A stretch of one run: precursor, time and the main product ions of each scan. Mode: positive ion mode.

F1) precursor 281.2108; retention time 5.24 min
ProductMz,I
105.070,0.13
107.086,0.27
109.065,0.05
109.101,0.46
111.080,0.05
119.086,0.23
121.101,0.22
123.080,0.05
123.117,0.08
125.096,0.16
131.085,0.04
133.101,0.25
135.080,0.08
135.117,0.19
137.096,1.00
137.132,0.04
145.101,0.04
147.117,0.28
149.132,0.12
151.111,0.20
153.091,0.06
159.117,0.05
161.132,0.19
165.127,0.07
171.117,0.09
175.148,0.05
179.142,0.08
185.133,0.06
189.126,0.04
203.179,0.06
207.138,0.05
217.194,0.16
227.179,0.08
235.205,0.11
245.190,0.10
263.200,0.52

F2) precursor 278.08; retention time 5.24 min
ProductMz,I
105.034,1.00
105.070,0.02
106.037,0.03
107.086,0.03
113.060,0.08
119.002,0.03
121.101,0.02
122.104,0.03
133.101,0.02
145.017,0.06
149.060,0.24
163.027,0.28
179.001,0.06
181.038,0.05
197.012,0.25
215.022,0.09
255.126,0.11
259.049,0.31
264.083,0.05
267.053,0.22
273.137,0.04
278.080,0.04

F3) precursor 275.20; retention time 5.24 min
ProductMz,I
105.070,0.45
107.050,0.09
107.086,0.25
109.065,0.07
109.101,0.24
117.070,0.09
119.086,0.36
121.065,0.05
121.101,0.13
123.080,0.20
123.117,0.06
125.096,0.18
131.085,0.20
133.101,0.40
135.080,0.12
135.117,0.08
137.096,0.07
145.101,0.20
147.117,0.33
149.096,0.59
159.117,0.17
161.132,0.10
163.111,0.08
169.101,0.05
171.117,0.05
173.132,0.13
177.127,0.12
183.117,0.07
187.112,0.08
191.142,0.09
215.179,0.05
229.194,0.17
239.179,0.07
247.205,0.10
257.189,0.25
275.200,1.00

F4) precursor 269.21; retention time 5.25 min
ProductMz,I
105.070,0.05
107.086,0.54
109.101,0.48
111.081,0.07
111.117,0.07
117.070,0.03
119.086,0.05
121.101,1.00
123.117,0.34
125.059,0.03
125.096,0.10
127.112,0.09
131.085,0.05
133.101,0.11
135.080,0.09
135.117,0.73
137.132,0.07
139.075,0.07
139.112,0.48
141.091,0.03
141.128,0.06
145.101,0.06
147.116,0.06
149.095,0.10
149.132,0.28
153.091,0.06
155.106,0.03
155.143,0.08
159.117,0.08
163.148,0.07
205.195,0.69
215.179,0.20
223.205,0.20
233.189,0.18
251.200,0.12
269.209,0.06

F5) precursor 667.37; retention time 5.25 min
ProductMz,I
102.068,0.02
133.086,0.14
177.111,0.05
289.116,0.12
337.104,0.02
345.180,1.00
457.125,0.02
667.380,0.02

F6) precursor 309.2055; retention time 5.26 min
ProductMz,I
107.086,0.34
109.101,0.28
111.081,0.03
117.070,0.05
119.086,0.02
125.096,0.23
131.085,0.04
135.080,0.22
137.096,0.02
143.107,0.03
145.101,0.03
147.116,0.04
149.060,0.04
151.112,0.20
153.091,0.20
157.101,0.03
165.091,1.00
165.127,0.06
167.107,0.03
171.102,0.29
171.116,0.04
175.112,0.08
177.127,0.17
179.106,0.28
179.142,0.05
181.122,0.04
191.143,0.04
193.122,0.45
205.158,0.10
227.179,0.03
245.190,0.49
255.174,0.03
263.200,0.30
273.184,0.11
291.195,0.65

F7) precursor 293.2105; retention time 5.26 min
ProductMz,I
105.070,0.29
107.049,0.17
107.086,0.52
109.065,0.11
109.101,0.23
117.070,0.11
119.086,0.27
121.101,0.23
123.080,0.09
123.117,0.09
125.096,0.48
127.112,0.08
131.086,0.20
133.101,0.29
135.080,0.15
135.117,0.13
137.096,0.09
145.101,0.18
147.117,0.26
149.096,1.00
149.132,0.09
151.112,0.36
159.117,0.18
163.111,0.22
165.127,0.10
173.132,0.10
177.127,0.16
179.143,0.48
187.112,0.09
191.143,0.09
223.133,0.08
229.195,0.17
247.205,0.23
257.190,0.13
275.200,0.59
293.210,0.63

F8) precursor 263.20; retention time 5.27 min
ProductMz,I
105.070,0.17
107.086,0.41
109.065,0.09
109.101,0.52
111.080,0.04
119.086,0.27
121.101,0.28
123.117,0.09
125.096,0.05
131.086,0.04
133.101,0.30
135.117,0.21
137.096,0.54
147.116,0.30
149.132,0.18
151.112,0.23
161.133,0.24
165.091,1.00
165.126,0.17
171.117,0.09
175.112,0.04
175.148,0.11
179.143,0.10
189.164,0.04
193.121,0.06
199.064,0.15
203.179,0.04
205.158,0.10
207.138,0.09
217.074,0.14
217.195,0.12
227.179,0.10
235.205,0.04
245.190,0.08
245.227,0.19
263.200,0.66

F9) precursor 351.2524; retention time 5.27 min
ProductMz,I
105.070,0.36
107.086,0.53
109.065,0.12
109.101,0.34
113.060,0.31
117.070,0.09
119.086,0.23
121.101,0.28
123.005,0.22
123.080,0.09
123.117,0.12
125.096,0.24
131.085,0.10
133.101,0.46
135.080,0.11
135.117,0.26
143.085,0.08
147.117,0.35
149.059,0.24
149.132,0.22
151.112,1.00
161.132,0.41
163.148,0.11
165.127,0.13
171.116,0.17
175.148,0.13
179.143,0.14
185.132,0.12
189.127,0.09
207.137,0.10
231.210,0.14
241.195,0.11
249.221,0.17
259.206,0.12
277.216,0.99
351.253,0.11

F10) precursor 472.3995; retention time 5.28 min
ProductMz,I
107.086,0.04
109.101,0.05
121.101,0.03
125.096,0.04
198.149,0.15
216.159,1.00
252.268,0.05
254.283,0.03
264.269,0.05
265.252,0.03
270.278,0.08
282.279,0.50
300.260,0.04
300.289,0.56
406.366,0.03
436.378,0.05
454.389,0.11
472.400,0.29

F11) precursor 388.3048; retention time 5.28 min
ProductMz,I
100.039,0.03
102.055,0.41
109.101,0.05
114.055,0.26
116.071,0.02
118.050,0.24
121.101,0.02
123.117,0.03
130.050,0.03
132.065,0.09
132.101,0.02
144.066,0.01
149.059,0.03
158.081,0.03
163.075,0.03
235.034,0.03
264.268,0.02
265.252,0.03
282.278,0.02
283.262,0.03
291.095,0.09
292.262,0.05
294.279,0.06
310.273,0.04
312.288,0.01
322.273,0.08
323.281,0.10
324.289,0.02
340.284,0.37
341.292,0.03
347.159,0.09
352.285,0.03
353.292,0.28
358.295,0.11
370.294,0.18
388.305,1.00

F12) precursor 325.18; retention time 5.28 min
ProductMz,I
110.984,0.03
138.979,0.32
156.989,1.00
213.052,0.21

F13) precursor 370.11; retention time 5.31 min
ProductMz,I
105.034,1.00
106.037,0.03
130.979,0.03
150.984,0.02
163.075,0.54
164.078,0.03
182.973,0.02
235.005,0.08
253.015,0.15
317.010,0.03
357.041,0.07

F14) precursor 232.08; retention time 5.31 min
ProductMz,I
105.034,1.00
106.037,0.02
179.001,0.14
197.012,0.65
215.022,0.22

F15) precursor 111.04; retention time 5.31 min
ProductMz,I
111.044,0.34
111.055,0.08
111.081,1.00
111.092,0.19

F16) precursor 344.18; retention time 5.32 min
ProductMz,I
105.034,1.00
106.037,0.54
163.075,0.98
164.078,0.95

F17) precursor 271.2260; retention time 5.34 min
ProductMz,I
105.071,0.10
107.086,0.20
109.101,1.00
111.081,0.11
111.117,0.45
113.096,0.16
115.112,0.07
119.086,0.19
121.101,0.39
123.080,0.05
123.117,0.61
125.096,0.12
125.132,0.09
127.112,0.08
133.101,0.27
135.117,0.46
137.096,0.08
137.132,0.37
139.112,0.13
147.116,0.36
149.132,0.22
151.112,0.11
151.148,0.22
153.127,0.16
161.132,0.30
163.148,0.05
165.127,0.12
165.164,0.06
175.148,0.17
179.143,0.09
207.210,0.34
217.195,0.46
225.221,0.21
235.205,0.17
253.216,0.08
271.226,0.23

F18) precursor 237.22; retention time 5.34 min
ProductMz,I
105.034,0.03
107.086,0.36
109.101,0.58
111.081,0.14
111.117,0.18
113.096,0.06
121.101,0.66
123.117,0.36
125.096,0.10
125.132,0.02
127.112,0.03
135.117,0.83
137.132,0.27
139.111,0.11
141.127,0.02
145.101,0.03
149.132,0.57
151.148,0.08
153.127,0.05
163.148,0.36
167.143,0.02
173.101,0.06
177.164,0.17
181.159,0.03
191.179,0.06
201.164,0.03
219.090,0.05
219.138,0.09
219.175,0.03
219.210,1.00
237.221,1.00

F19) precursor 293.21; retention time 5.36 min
ProductMz,I
105.070,0.13
107.049,0.06
107.086,0.17
109.065,0.05
109.101,0.11
111.044,0.05
117.070,0.06
119.086,0.12
121.101,0.11
123.081,0.10
125.060,0.23
125.096,0.08
131.085,0.09
133.101,0.16
135.080,0.10
135.117,0.06
137.096,0.07
145.101,0.10
147.116,0.10
149.096,0.23
151.075,0.05
151.111,0.32
153.055,0.10
159.117,0.08
161.096,0.06
163.112,0.13
173.132,0.06
177.127,0.13
181.062,0.06
193.159,0.08
223.133,0.09
229.195,0.05
247.205,0.24
257.189,0.07
275.200,0.30
293.209,1.00

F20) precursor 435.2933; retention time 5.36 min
ProductMz,I
101.096,0.09
107.070,0.18
111.044,0.16
127.075,0.02
129.055,0.02
145.122,0.28
155.070,1.00
157.086,0.15
163.133,0.40
173.081,0.18
199.096,0.02
217.107,0.13
261.133,0.07
317.195,0.05

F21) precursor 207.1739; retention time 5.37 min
ProductMz,I
105.070,0.13
107.086,1.00
133.101,0.10
189.164,0.08
207.174,0.11

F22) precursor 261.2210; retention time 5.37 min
ProductMz,I
105.070,0.14
107.086,0.24
109.101,0.12
117.070,0.06
119.086,0.11
121.101,0.27
123.117,0.05
131.085,0.21
133.101,0.14
135.117,0.23
145.101,0.25
147.117,0.18
149.023,0.14
149.096,0.03
149.132,0.20
155.070,0.09
159.117,0.17
161.132,0.22
163.148,0.22
173.132,0.25
175.148,0.07
177.163,0.09
187.148,0.17
201.163,0.08
215.179,0.04
217.195,0.07
243.210,1.00
261.221,0.82

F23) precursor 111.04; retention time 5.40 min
ProductMz,I
111.044,0.59
111.081,1.00
111.092,0.17

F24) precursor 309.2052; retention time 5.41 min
ProductMz,I
105.070,0.05
107.086,0.05
109.029,0.07
109.101,0.09
111.080,0.04
119.086,0.09
121.101,0.05
123.044,0.04
125.060,0.07
127.112,0.05
131.086,0.05
133.101,0.05
135.117,0.05
137.096,0.04
145.101,0.07
147.080,0.09
147.117,0.06
149.096,0.04
151.075,0.03
151.112,0.17
157.101,0.06
161.096,0.03
161.132,0.05
165.091,0.04
165.127,0.06
175.111,0.05
179.106,0.30
179.142,0.03
193.122,0.93
207.138,0.07
235.206,0.04
245.190,1.00
263.200,0.46
273.184,0.11
291.195,0.60
309.206,0.17

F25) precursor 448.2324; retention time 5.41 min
ProductMz,I
105.034,0.33
149.060,0.46
163.075,1.00

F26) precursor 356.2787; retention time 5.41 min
ProductMz,I
105.070,0.14
107.086,0.37
109.065,0.10
109.101,0.19
117.070,0.06
119.086,0.14
121.101,1.00
123.117,0.10
125.096,0.10
131.085,0.25
133.101,0.16
135.117,0.37
137.132,0.11
139.112,0.54
145.101,0.12
147.117,0.14
149.096,0.25
149.132,0.20
153.127,0.16
155.143,0.09
159.117,0.11
161.132,0.14
163.148,0.11
165.127,0.11
167.106,0.31
173.132,0.13
177.127,0.09
187.148,0.07
191.143,0.07
203.127,0.09
237.148,0.16
243.210,0.16
261.221,0.21
303.231,0.22
321.242,0.58
339.252,0.06

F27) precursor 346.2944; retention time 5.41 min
ProductMz,I
105.034,0.26
106.037,0.13
107.040,0.03
107.086,0.15
108.041,0.02
109.101,0.15
110.060,0.06
111.044,0.02
111.081,0.03
111.117,0.03
121.101,0.21
123.117,0.08
135.117,0.17
149.060,0.03
149.133,0.02
163.075,0.16
164.079,0.22
165.081,0.15
166.084,0.08
189.112,0.02
227.220,0.04
240.231,0.02
247.241,0.04
264.268,0.23
265.252,0.51
265.280,0.04
270.279,0.10
282.279,1.00
292.262,0.30
300.289,0.23
310.274,0.17
328.283,0.04

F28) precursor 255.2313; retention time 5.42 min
ProductMz,I
101.060,0.06
107.086,0.67
109.101,0.54
111.080,0.38
111.117,0.25
119.086,0.05
121.101,0.94
123.117,0.39
125.096,0.37
125.133,0.10
129.091,0.10
135.117,1.00
137.095,0.06
137.132,0.12
139.112,0.41
149.133,0.99
153.127,0.40
163.148,0.69
167.143,0.25
177.163,0.12
179.842,0.06
181.158,0.10
196.170,0.06
211.065,0.08
219.210,0.85
237.220,0.11

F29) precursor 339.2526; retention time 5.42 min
ProductMz,I
105.070,0.15
107.086,0.45
109.065,0.12
109.101,0.19
111.117,0.06
119.085,0.15
121.101,1.00
123.081,0.08
123.117,0.09
125.096,0.12
131.086,0.24
133.101,0.18
135.117,0.28
137.132,0.13
139.112,0.41
145.101,0.11
147.116,0.12
149.096,0.23
149.132,0.18
153.127,0.13
155.143,0.06
159.117,0.10
161.132,0.10
163.148,0.11
165.127,0.12
167.106,0.22
173.132,0.15
177.128,0.08
187.149,0.08
191.142,0.09
237.148,0.13
243.211,0.13
261.221,0.15
303.230,0.16
321.242,0.54
339.250,0.39

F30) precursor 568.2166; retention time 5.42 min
ProductMz,I
105.034,0.13
149.059,1.00
193.086,0.13

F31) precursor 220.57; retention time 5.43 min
ProductMz,I
105.034,1.00
106.037,0.03
163.075,0.10
179.001,0.12
197.012,0.51
215.022,0.18

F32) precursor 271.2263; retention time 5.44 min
ProductMz,I
102.955,0.04
105.070,0.07
107.086,0.40
109.101,0.61
111.117,0.24
113.096,1.00
119.086,0.23
121.101,0.25
123.117,0.39
125.096,0.04
127.112,0.37
133.101,0.36
135.117,0.19
137.096,0.06
137.132,0.21
139.112,0.14
141.091,0.04
141.127,0.08
147.117,0.34
149.093,0.03
149.132,0.06
151.112,0.15
151.148,0.17
151.182,0.03
153.128,0.03
161.132,0.23
163.148,0.05
165.127,0.08
175.148,0.05
189.162,0.04
207.210,0.20
215.178,0.05
217.195,0.42
225.220,0.06
235.206,0.16
253.193,0.03

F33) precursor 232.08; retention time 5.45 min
ProductMz,I
105.034,1.00
106.037,0.02
163.075,0.03
179.001,0.14
197.012,0.62
215.022,0.21

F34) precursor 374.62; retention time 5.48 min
ProductMz,I
105.034,1.00
106.037,0.10
163.075,0.43
164.079,0.05
177.091,0.02
220.992,0.06
243.013,0.04
261.023,0.38
262.025,0.08
301.054,0.05
319.065,0.04

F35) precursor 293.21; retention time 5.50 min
ProductMz,I
105.034,0.13
105.070,0.06
107.086,0.08
109.101,0.07
119.086,0.09
121.101,0.07
123.081,0.07
130.979,0.06
131.085,0.08
133.101,0.09
135.080,0.04
135.117,0.04
137.096,0.08
145.101,0.07
147.117,0.04
149.059,0.11
149.096,0.09
150.984,0.21
151.112,1.00
159.116,0.07
163.111,0.14
177.127,0.16
182.974,0.06
191.143,0.04
194.974,0.05
209.025,0.05
212.984,0.18
223.133,0.07
229.194,0.04
234.193,0.05
235.005,0.07
247.206,0.05
253.015,0.15
257.190,0.04
275.200,0.15
293.211,0.31

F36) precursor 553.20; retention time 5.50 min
ProductMz,I
105.034,0.01
149.059,0.02
150.063,0.01
233.078,0.03
333.094,0.38
361.125,0.01
373.126,0.01
431.167,0.16
553.204,1.00

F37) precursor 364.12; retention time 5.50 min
ProductMz,I
105.034,1.00
106.037,0.19
107.039,0.03
163.075,0.42
164.079,0.13
165.081,0.07
166.083,0.03
182.995,0.03
197.012,0.06
198.015,0.03
201.005,0.15
215.023,0.02
219.016,0.04
299.077,0.02
305.031,0.05
323.042,0.03

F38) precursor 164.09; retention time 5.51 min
ProductMz,I
105.034,0.42
106.037,1.00

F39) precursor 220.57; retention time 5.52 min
ProductMz,I
105.034,1.00
163.075,0.30
179.001,0.03
197.012,0.11
215.022,0.04

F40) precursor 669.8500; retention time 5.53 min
ProductMz,I
105.034,0.25
109.102,0.18
121.102,0.15
129.863,0.13
133.086,0.73
141.126,0.16
163.075,0.31
193.978,0.15
345.385,0.17
382.088,0.16
660.384,0.68
660.891,1.00

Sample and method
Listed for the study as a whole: Homo sapiens, Felis catus
MS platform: qExactive
Study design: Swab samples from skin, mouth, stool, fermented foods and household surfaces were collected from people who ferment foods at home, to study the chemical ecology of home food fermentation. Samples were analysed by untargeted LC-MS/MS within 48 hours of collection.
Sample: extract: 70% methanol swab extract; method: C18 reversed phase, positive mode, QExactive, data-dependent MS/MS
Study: Fermentation Festival Samples GNPS
Repository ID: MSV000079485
